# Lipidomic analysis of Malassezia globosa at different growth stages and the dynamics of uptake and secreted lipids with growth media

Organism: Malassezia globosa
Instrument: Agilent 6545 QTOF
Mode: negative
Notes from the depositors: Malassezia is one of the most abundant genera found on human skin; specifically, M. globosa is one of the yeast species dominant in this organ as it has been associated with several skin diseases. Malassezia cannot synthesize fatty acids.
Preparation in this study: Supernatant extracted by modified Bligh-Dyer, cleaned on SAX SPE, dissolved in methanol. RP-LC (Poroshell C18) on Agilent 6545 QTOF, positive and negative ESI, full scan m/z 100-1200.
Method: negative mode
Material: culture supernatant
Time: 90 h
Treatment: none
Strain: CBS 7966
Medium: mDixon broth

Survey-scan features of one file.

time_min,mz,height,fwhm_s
25.73,520.910,1.0e3,8
25.74,128.999,1.7e3,14
25.75,149.009,2.0e3,4
25.75,241.057,1.3e3,3
25.75,217.053,1.2e3,8
25.75,298.047,1.1e3,3
25.75,371.067,9.4e2,15
25.77,129.976,1.0e3,2
25.78,200.059,1.1e3,4
25.79,206.001,1.0e3,1
25.79,272.984,1.2e3,7
25.80,216.054,1.0e3,7
25.80,982.989,1.3e3,18
25.80,174.007,1.2e3,6
25.84,114.005,1.4e3,3
25.84,161.004,9.1e2,3
25.87,139.007,1.9e3,4
25.90,102.005,1.2e3,2
25.91,131.051,1.1e3,3
25.93,459.314,1.0e3,10
25.96,217.055,1.0e3,10
25.97,444.353,1.1e3,1
25.98,117.000,1.3e3,7
26.05,415.307,1.2e3,5
26.05,232.012,1.1e3,5
26.06,166.042,1.3e3,2
26.07,415.317,1.2e3,14
26.07,177.002,1.5e3,3
26.07,224.029,1.2e3,7
26.11,103.002,2.1e3,3
26.11,201.056,9.3e2,3
26.13,167.038,9.2e2,9
26.14,415.315,1.3e3,4
26.16,128.002,1.2e3,5
26.17,104.001,1.4e3,7
26.18,129.004,1.3e3,3
26.18,955.971,1.7e3,5
26.19,1647.984,9.9e2,5
26.20,240.061,1.6e3,28
26.20,276.058,1.0e3,6
26.21,415.309,1.3e3,3
26.23,316.948,1.9e3,7
26.23,144.052,1.6e3,3
26.23,264.054,9.7e2,3
26.24,315.077,1.1e3,8
26.26,107.013,1.0e3,3
26.27,416.326,9.4e2,2
26.28,129.976,1.0e3,4
26.29,187.003,1.5e3,2
26.29,276.058,1.3e3,2
26.30,217.054,1.4e3,6
26.32,177.002,1.3e3,4
26.33,314.082,1.2e3,4
26.33,415.316,1.7e3,13
26.33,136.862,1.3e3,3
26.33,472.317,1.2e3,2
26.33,255.233,1.0e3,5
26.34,129.020,9.9e2,4
26.34,166.041,1.2e3,7
26.35,200.059,9.7e2,6
26.39,415.322,1.1e3,6
26.41,218.993,1.0e3,4
26.41,510.320,1.1e3,6
26.44,297.048,2.3e3,6
26.44,224.030,1.2e3,2
26.44,218.927,9.6e2,5
26.44,454.291,1.2e3,3
26.48,316.948,1.7e3,11
26.49,304.051,9.3e2,11
26.49,284.268,1.1e3,2
26.49,358.983,9.2e2,11
26.50,119.052,1.1e3,3
26.50,180.973,1.1e3,6
26.51,115.001,2.2e3,3
26.51,416.316,9.4e2,4
26.51,415.312,1.6e3,11
26.51,314.080,1.3e3,16
26.53,169.834,1.4e3,5
26.57,119.051,1.1e3,2
26.58,242.176,1.4e3,4
26.58,129.004,1.2e3,3
26.58,458.317,1.0e3,4
26.58,104.954,1.0e3,3
26.58,472.386,9.3e2,5
26.59,241.058,1.1e3,5
26.59,129.020,9.1e2,5
26.60,289.058,1.3e3,3
26.60,201.056,1.0e3,3
26.60,104.021,1.3e3,3
26.60,132.013,1.0e3,10
26.61,371.067,1.2e3,9
26.63,103.057,1.8e3,3
26.64,225.026,9.3e2,7
26.65,520.909,1.1e3,4
26.65,191.016,1.0e3,3
26.69,204.018,1.6e3,2
26.70,315.076,9.2e2,3
26.70,103.057,1.2e3,2
26.70,165.001,9.6e2,2
26.71,167.836,1.4e3,2
26.72,415.308,1.5e3,2
26.74,416.323,1.2e3,11
26.74,136.862,1.2e3,3
26.74,489.313,9.6e2,4
26.75,730.621,1.5e3,22
26.75,1036.995,9.6e2,5
26.75,217.055,1.0e3,5
26.76,747.617,1.2e3,4
26.77,457.300,1.6e3,27
26.77,452.923,1.2e3,10
26.77,305.048,9.2e2,3
26.79,415.322,2.4e3,3
26.79,446.320,1.5e3,13
26.79,414.311,1.2e3,9
26.79,588.898,1.0e3,2
26.79,114.005,1.1e3,9
26.80,443.351,2.2e3,26
26.80,762.602,1.5e3,7
26.81,187.003,1.8e3,9
26.81,384.936,1.4e3,3
26.81,416.327,1.2e3,4
26.82,461.329,1.5e3,6
26.82,413.310,1.4e3,5
26.82,429.268,1.2e3,6
26.83,460.333,1.2e3,4
26.84,458.318,2.4e3,5
26.84,415.315,2.3e3,21
26.84,657.395,1.2e3,6
26.84,412.313,1.2e3,4
26.84,500.365,1.0e3,7
26.85,487.364,1.9e3,10
26.85,501.362,1.9e3,7
26.85,128.999,1.4e3,5
26.85,186.007,1.3e3,2
26.87,471.382,2.1e3,10
26.87,474.315,1.5e3,10
26.88,447.314,2.2e3,9
26.88,134.894,2.1e3,9
26.88,170.833,1.1e3,9
26.89,337.207,1.5e3,15
26.89,218.928,1.8e3,7
26.89,162.893,1.1e3,1
26.90,100.934,1.0e3,6
26.90,444.322,1.1e3,12
26.91,472.316,1.7e3,15
26.91,265.148,1.2e3,18
26.91,133.923,1.1e3,7
26.91,747.618,1.0e3,11
26.91,175.873,1.2e3,3
26.92,500.310,1.0e3,6
26.92,490.319,1.8e3,21
26.92,543.317,1.1e3,6
26.92,255.234,9.5e2,9
26.92,136.892,9.3e2,8
26.93,416.325,1.5e3,18
26.93,326.189,1.2e3,7
26.93,559.312,1.1e3,7
26.93,430.307,1.1e3,17
26.93,593.132,1.1e3,12
26.94,418.325,1.2e3,11
26.94,399.312,1.0e3,15
26.94,756.628,1.7e3,12
26.97,501.307,1.5e3,12
26.97,559.325,1.4e3,8
26.99,825.630,1.5e3,12
26.99,118.996,1.1e3,3
26.99,339.328,9.1e2,15
27.00,769.622,1.5e3,10
27.00,413.310,1.2e3,7
27.00,475.308,1.1e3,2
27.00,428.307,1.4e3,13
27.01,139.007,2.0e3,3
27.01,257.938,9.1e2,9
27.02,826.630,1.0e3,8
27.02,500.309,1.0e3,9
27.02,500.328,9.5e2,4
27.03,556.373,1.0e3,14
27.04,824.632,1.0e3,8
27.04,491.320,1.2e3,11
27.05,163.003,1.2e3,6
27.05,502.323,1.1e3,14
27.06,558.371,1.1e3,11
27.06,143.901,2.3e3,22
27.06,529.324,9.4e2,21
27.07,561.326,9.7e2,6
27.07,415.309,1.2e3,4
27.07,162.007,1.1e3,7
27.08,530.321,2.3e3,20
27.08,247.062,1.6e3,2
27.08,463.319,1.2e3,8
27.08,501.324,9.9e2,9
27.09,154.985,1.2e3,4
27.09,415.322,1.3e3,7
27.10,517.322,2.1e3,16
27.10,557.369,1.5e3,15
27.10,532.320,1.5e3,12
27.11,559.330,1.5e3,14
27.11,246.065,9.6e2,3
27.13,513.329,1.8e3,15
27.13,443.319,9.8e2,18
27.13,201.056,9.5e2,4
27.14,503.322,1.4e3,13
27.14,248.961,1.3e3,8
27.14,335.013,1.2e3,18
27.15,158.976,1.1e3,19
27.15,129.003,9.2e2,14
27.15,533.317,1.1e3,7
27.15,119.025,1.0e3,4
27.16,129.000,1.3e3,2
27.16,504.321,1.3e3,14
27.16,505.319,1.8e3,5
27.16,463.324,1.3e3,4
27.17,113.003,1.8e3,25
27.17,142.925,1.4e3,19
27.18,558.331,1.1e3,18
27.20,235.024,9.7e2,2
27.21,177.001,1.2e3,10
27.21,246.027,1.0e3,7
27.23,235.022,1.4e3,2
27.23,153.015,9.8e2,6
27.23,102.006,1.2e3,2
27.23,201.056,1.1e3,7
27.25,129.021,1.5e3,8
27.25,192.014,1.2e3,3
27.26,232.013,1.8e3,12
27.26,249.022,1.2e3,2
27.26,1079.975,9.5e2,10
27.26,221.010,9.9e2,11
27.28,176.020,2.4e3,2
27.28,207.010,1.5e3,17
27.29,231.013,9.2e2,11
27.30,186.007,1.9e3,8
27.30,187.003,2.4e3,9
27.31,248.024,1.4e3,14
27.31,219.029,1.3e3,4
27.32,114.936,2.1e3,3
27.33,105.017,1.8e3,5
27.33,190.018,1.2e3,7
27.34,247.024,1.2e3,3
27.35,218.032,1.4e3,3
27.35,193.012,1.7e3,15
27.35,206.014,1.4e3,18
27.35,202.998,9.3e2,2
27.36,175.022,1.7e3,11
27.36,150.004,1.1e3,9
27.36,146.012,1.1e3,6
27.36,263.036,9.1e2,11
27.38,147.009,2.0e3,12
27.38,233.009,1.8e3,15
27.38,191.017,1.5e3,8
27.38,176.003,1.1e3,3
27.38,174.007,1.9e3,21
27.38,219.030,1.6e3,5
27.38,223.022,1.1e3,4
27.39,955.972,1.8e3,3
27.39,151.001,1.3e3,5
27.39,246.027,1.2e3,5
27.40,119.025,1.0e3,4
27.41,174.024,1.3e3,6
27.41,112.007,1.2e3,3
27.42,148.008,2.1e3,13
27.46,128.999,1.1e3,4
27.46,177.017,2.4e3,30
27.47,176.020,2.3e3,6
27.47,201.022,1.6e3,6
27.49,265.031,9.1e2,17
27.50,160.008,2.1e3,4
27.50,220.027,1.9e3,17
27.50,223.025,1.4e3,5
27.51,255.235,1.0e3,5
27.55,176.999,1.1e3,3
27.56,161.004,2.2e3,7
27.56,223.028,1.4e3,4
27.58,156.014,1.5e3,5
27.58,232.013,1.3e3,3
27.60,109.009,9.1e2,3
27.63,178.017,1.7e3,11
27.64,155.012,1.1e3,5
27.65,116.025,1.3e3,3
27.68,222.023,1.4e3,3
27.70,207.010,1.5e3,5
27.73,146.908,1.3e3,2
27.75,152.019,1.2e3,9
27.77,201.023,1.2e3,1
27.78,221.025,2.2e3,2
27.78,129.021,1.3e3,9
27.78,264.034,1.1e3,10
27.78,174.025,9.9e2,3
27.79,249.021,1.1e3,9
27.80,223.021,1.4e3,3
27.81,107.013,9.6e2,8
27.84,151.021,9.7e2,8
27.84,339.328,9.7e2,14
27.89,157.015,1.3e3,11
27.93,119.025,1.3e3,6
27.93,113.003,1.0e3,10
27.94,182.988,1.4e3,3
27.94,105.017,9.2e2,2
27.95,223.027,1.1e3,5
27.97,134.877,1.0e3,7
27.98,223.021,1.2e3,9
28.01,221.800,1.6e3,6
28.02,214.833,9.2e2,5
28.04,182.988,1.8e3,2
28.07,196.027,9.3e2,2
28.13,174.828,1.2e3,5
28.13,127.897,9.3e2,3
28.13,152.019,1.1e3,6
28.18,239.060,1.1e3,3
28.19,107.025,1.6e3,7
28.20,121.042,1.1e3,2
28.22,225.795,1.4e3,6
28.24,157.872,1.1e3,3
28.31,148.007,9.6e2,3
28.32,223.798,2.4e3,7
28.34,132.880,1.1e3,22
28.37,155.874,1.2e3,1
28.38,223.020,1.4e3,6
28.38,157.872,1.3e3,4
28.39,180.923,1.1e3,4
28.39,149.004,9.3e2,3
28.40,203.016,1.1e3,4
28.40,181.010,9.2e2,18
28.42,216.935,9.7e2,3
28.43,969.008,9.5e2,7
28.44,119.026,1.3e3,1
28.44,134.877,9.7e2,12
28.44,207.009,9.5e2,11
28.47,255.233,1.1e3,4
28.48,224.019,9.5e2,18
28.52,106.042,1.0e3,5
28.53,155.011,1.9e3,15
28.55,232.764,1.3e3,2
28.56,149.005,1.2e3,1
28.56,132.880,9.9e2,5
28.57,152.019,1.6e3,14
28.57,175.024,1.0e3,8
28.58,104.001,1.0e3,10
28.58,109.041,1.6e3,4
28.59,177.017,2.2e3,4
28.59,138.859,9.7e2,2
28.59,134.877,1.0e3,5
28.64,180.013,1.1e3,3
28.64,182.988,1.6e3,4
28.65,175.023,1.1e3,2
28.65,163.908,9.7e2,11
28.69,134.877,1.0e3,6
28.70,114.936,1.0e3,4
28.71,109.009,1.4e3,5
28.72,110.007,1.1e3,8
28.73,172.830,2.1e3,24
28.73,206.013,1.1e3,6
28.76,154.015,1.5e3,4
28.81,178.016,1.9e3,12
28.84,151.021,1.3e3,5
28.88,179.013,2.1e3,32
28.88,121.040,9.3e2,6
28.90,222.023,1.5e3,17
28.93,181.010,1.1e3,7
28.93,116.025,1.6e3,1
28.93,180.923,9.7e2,4
28.94,223.021,1.5e3,6
28.94,104.000,1.0e3,5
28.95,111.004,1.2e3,5
28.96,284.269,1.3e3,2
28.99,175.023,9.7e2,8
29.03,109.041,1.8e3,4
29.03,104.997,1.3e3,7
29.03,157.871,1.0e3,8
29.04,152.019,1.8e3,5
29.06,151.021,1.1e3,4
29.07,178.016,2.3e3,5
29.07,180.013,1.3e3,3
29.10,153.016,2.2e3,14
29.10,180.924,1.1e3,7
29.16,223.022,9.2e2,2
29.20,176.020,1.5e3,4
29.22,161.004,1.7e3,11
29.26,180.924,1.1e3,5
29.27,181.011,1.0e3,4
29.29,223.021,1.2e3,17
29.31,129.020,1.0e3,2
29.31,168.836,2.1e3,7
29.33,132.879,1.1e3,9
29.35,207.009,1.1e3,4
29.36,175.024,1.1e3,1
29.36,149.005,1.1e3,3
29.36,180.014,9.4e2,8
29.38,146.962,1.4e3,3
29.39,203.018,9.9e2,4
29.40,204.018,1.2e3,5
29.42,116.025,1.5e3,2
29.44,206.014,1.0e3,2
29.51,311.169,1.6e3,13
29.59,174.956,1.8e3,2
29.59,221.800,1.3e3,6
29.59,203.018,9.8e2,3
29.60,149.005,9.5e2,9
29.60,204.016,1.1e3,8
29.62,249.018,9.3e2,6
